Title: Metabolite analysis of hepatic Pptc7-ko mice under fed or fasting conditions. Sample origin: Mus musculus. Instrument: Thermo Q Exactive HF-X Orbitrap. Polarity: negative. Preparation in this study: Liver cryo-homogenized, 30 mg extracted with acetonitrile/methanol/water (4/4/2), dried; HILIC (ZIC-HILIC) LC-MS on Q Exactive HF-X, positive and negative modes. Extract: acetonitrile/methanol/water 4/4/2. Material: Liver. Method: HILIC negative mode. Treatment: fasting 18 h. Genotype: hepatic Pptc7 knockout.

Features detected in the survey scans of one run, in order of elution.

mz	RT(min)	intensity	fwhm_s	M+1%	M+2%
154.965	16.02	9.0e5	25	-	-
136.935	16.02	7.0e5	9	-	-
84.950	16.04	1.7e6	36	-	-
91.029	16.04	1.2e6	10	-	-
155.035	16.08	9.2e5	17	-	-
313.898	16.12	1.4e6	375	-	-
95.979	16.14	1.6e6	25	-	-
140.985	16.17	1.4e6	7	-	-
116.024	16.19	1.2e6	280	-	-
155.037	16.21	8.4e5	21	-	-
173.000	16.21	7.2e5	12	-	-
628.746	16.25	3.3e6	342	-	-
155.124	16.26	2.6e6	9	-	-
173.103	16.26	2.3e6	8	8	7
233.152	16.26	1.3e6	8	13	-
141.123	16.26	1.1e6	8	-	-
154.966	16.27	8.8e5	18	-	-
431.835	16.28	4.8e6	391	-	-
235.921	16.28	1.4e6	470	24	-
366.885	16.28	9.1e5	178	-	-
136.935	16.34	7.2e5	19	-	-
172.914	16.36	6.8e5	9	-	-
293.945	16.37	2.6e6	462	-	-
76.969	16.37	1.3e6	22	-	-
133.013	16.39	8.2e5	91	-	-
490.802	16.42	2.9e6	357	-	-
414.821	16.42	1.3e6	312	-	-
547.863	16.42	1.1e6	310	-	-
156.943	16.43	1.8e6	472	-	-
140.985	16.46	1.4e6	8	-	-
91.029	16.48	1.2e6	8	-	-
140.985	16.51	1.5e6	5	-	-
91.029	16.57	1.2e6	6	-	-
82.953	16.61	4.6e6	43	-	-
214.913	16.61	7.6e5	389	-	-
450.843	16.62	1.1e6	365	-	-
492.799	16.62	9.2e5	236	-	-
690.710	16.62	7.6e5	15	-	-
551.768	16.63	2.5e6	310	-	-
373.864	16.63	1.6e6	374	-	-
140.985	16.64	1.4e6	4	-	-
154.965	16.66	9.8e5	21	-	-
91.029	16.67	1.3e6	11	-	-
136.990	16.68	2.7e6	52	-	-
172.917	16.70	6.7e5	7	-	-
174.961	16.73	2.7e6	525	-	-
136.935	16.73	8.4e5	13	-	-
136.990	16.75	2.4e6	3	-	-
191.019	16.81	6.7e5	19	-	-
136.990	16.83	2.6e6	6	-	-
91.029	16.83	1.1e6	5	-	-
136.935	16.83	7.4e5	13	-	-
84.950	16.90	1.7e6	42	-	-
96.969	16.90	1.3e6	34	-	-
120.037	16.91	1.4e6	165	-	-
76.969	16.91	1.3e6	3	-	-
91.029	16.92	1.1e6	6	-	-
155.035	16.96	9.6e5	41	-	-
172.998	16.96	8.1e5	32	-	-
82.953	16.99	4.5e6	67	-	-
91.029	17.00	1.1e6	4	-	-
140.985	17.01	1.6e6	17	-	-
172.916	17.02	8.1e5	64	-	-
136.990	17.05	2.8e6	11	-	-
76.969	17.05	1.3e6	10	-	-
236.953	17.06	2.3e6	535	-	-
234.928	17.06	2.2e6	480	-	-
413.824	17.06	1.6e6	384	-	-
189.124	17.06	5.9e5	8	-	-
130.956	17.07	9.8e5	206	-	-
136.935	17.07	6.7e5	11	-	-
136.990	17.12	2.8e6	18	-	-
76.969	17.14	1.2e6	9	-	-
91.029	17.14	1.2e6	9	-	-
196.902	17.14	7.0e5	466	-	-
211.931	17.14	5.9e5	207	-	-
103.039	17.16	1.1e6	281	-	-
157.005	17.19	2.8e6	516	-	-
112.985	17.24	6.1e5	79	-	-
227.101	17.26	2.5e6	6	-	-
213.085	17.27	1.3e6	8	-	-
241.086	17.27	1.3e6	7	-	-
305.047	17.27	7.6e5	7	-	-
136.935	17.27	6.6e5	14	-	-
319.063	17.28	1.4e6	6	-	-
227.070	17.28	7.5e5	7	-	-
76.969	17.32	1.1e6	7	-	-
140.985	17.35	1.4e6	4	-	-
155.128	17.35	8.7e5	13	-	-
76.969	17.38	1.2e6	8	-	-
91.029	17.38	1.1e6	9	-	-
84.950	17.44	1.5e6	4	-	-
91.029	17.47	1.1e6	12	-	-
136.990	17.52	2.7e6	12	-	-
140.985	17.52	1.5e6	8	-	-
136.935	17.54	7.2e5	23	-	-
154.965	17.58	9.2e5	33	-	-
172.917	17.61	7.0e5	7	-	-
172.998	17.63	7.9e5	24	-	-
194.905	17.63	6.1e5	127	-	-
494.827	17.63	6.0e5	6	-	-
91.029	17.69	1.2e6	10	-	-
234.975	17.81	2.4e6	502	-	-
510.810	17.81	3.0e6	323	-	-
688.713	17.81	1.3e6	219	-	-
287.911	17.81	1.1e6	199	-	-
610.789	17.81	7.3e5	73	-	-
509.812	17.82	3.7e6	411	-	-
552.766	17.82	2.1e6	337	35	-
629.746	17.82	1.6e6	234	-	-
630.744	17.83	1.4e6	238	-	-
234.983	17.83	7.8e5	302	-	-
294.942	17.84	1.9e6	470	-	-
154.876	17.85	3.1e6	28	-	-
172.809	17.85	2.6e6	11	-	-
364.889	17.85	1.9e6	440	24	-
232.694	17.85	1.5e6	11	-	-
140.907	17.85	1.3e6	28	-	-
155.128	17.85	1.0e6	6	-	-
173.108	17.85	8.5e5	7	-	-
173.000	17.85	7.5e5	42	-	-
310.546	17.85	6.5e5	11	-	-
173.103	17.86	1.7e6	16	-	-
96.976	17.86	9.6e5	269	-	-
141.123	17.86	9.4e5	16	-	-
155.037	17.86	9.1e5	19	-	-
82.953	17.87	4.2e6	9	-	-
112.984	17.87	6.8e5	25	-	-
91.029	17.91	1.2e6	13	-	-
140.985	17.92	1.3e6	4	-	-
154.965	17.92	9.5e5	43	-	-
172.915	17.92	8.1e5	41	-	-
120.037	17.96	1.3e6	10	-	-
140.985	18.00	1.4e6	8	-	-
91.029	18.05	1.1e6	8	-	-
159.113	18.05	8.4e5	10	-	-
76.969	18.10	1.2e6	47	-	-
156.004	18.11	4.9e6	533	-	-
140.985	18.13	1.4e6	4	-	-
88.987	18.15	9.8e5	80	-	-
136.935	18.15	7.5e5	32	-	-
136.990	18.17	2.7e6	12	-	-
95.979	18.19	1.7e6	123	-	-
82.953	18.20	4.2e6	24	-	-
154.967	18.20	8.3e5	14	-	-
91.029	18.21	1.1e6	19	-	-
140.985	18.23	1.5e6	6	-	-
88.987	18.26	1.1e6	8	-	-
337.898	18.26	6.2e5	230	-	-
120.037	18.27	1.3e6	23	-	-
136.990	18.31	2.7e6	6	-	-
315.927	18.35	3.1e6	533	-	-
288.909	18.35	2.8e6	470	-	-
136.990	18.48	2.8e6	11	-	-
76.969	18.48	1.2e6	19	-	-
136.935	18.48	6.7e5	13	-	-
448.846	18.49	4.1e6	436	35	-
233.978	18.49	3.2e6	499	-	-
370.922	18.49	1.8e6	435	-	-
471.882	18.49	7.3e5	82	-	-
91.029	18.50	1.1e6	17	-	-
82.953	18.51	4.2e6	33	-	-
88.987	18.54	1.1e6	24	-	-
120.037	18.56	1.3e6	18	-	-
140.985	18.61	1.6e6	6	-	-
95.979	18.65	1.6e6	28	-	-
154.965	18.65	9.4e5	31	-	-
304.187	18.65	6.2e5	9	-	-
136.990	18.65	3.0e6	10	-	-
230.151	18.65	7.1e5	11	-	-
140.985	18.68	1.6e6	5	-	-
140.985	18.73	1.3e6	3	-	-
136.935	18.74	7.5e5	54	-	-
88.987	18.75	1.2e6	5	-	-
201.025	18.79	2.7e6	341	-	-
140.985	18.80	1.4e6	5	-	-
136.990	18.81	2.5e6	5	-	-
120.037	18.81	1.0e6	4	-	-
120.037	18.86	1.0e6	2	-	-
84.950	18.88	1.5e6	3	-	-
82.953	18.91	4.0e6	7	-	-
136.990	18.91	2.8e6	20	-	-
236.992	18.91	6.0e5	144	-	-
88.987	18.92	1.2e6	12	-	-
84.950	18.93	1.5e6	5	-	-
74.024	18.99	1.1e6	19	-	-
82.953	19.00	4.2e6	21	-	-
76.968	19.00	7.8e5	3	-	-
84.950	19.01	1.5e6	90	-	-
91.029	19.01	1.2e6	72	-	-
88.039	19.01	7.4e5	4	-	-
172.917	19.05	6.7e5	14	-	-
120.037	19.07	1.2e6	24	-	-
172.998	19.10	7.7e5	8	-	-
155.036	19.15	9.6e5	26	-	-
140.985	19.16	1.5e6	20	-	-
88.039	19.19	6.4e5	72	-	-
140.985	19.20	1.5e6	6	-	-
154.965	19.20	1.0e6	25	-	-
75.008	19.20	7.4e5	159	-	-
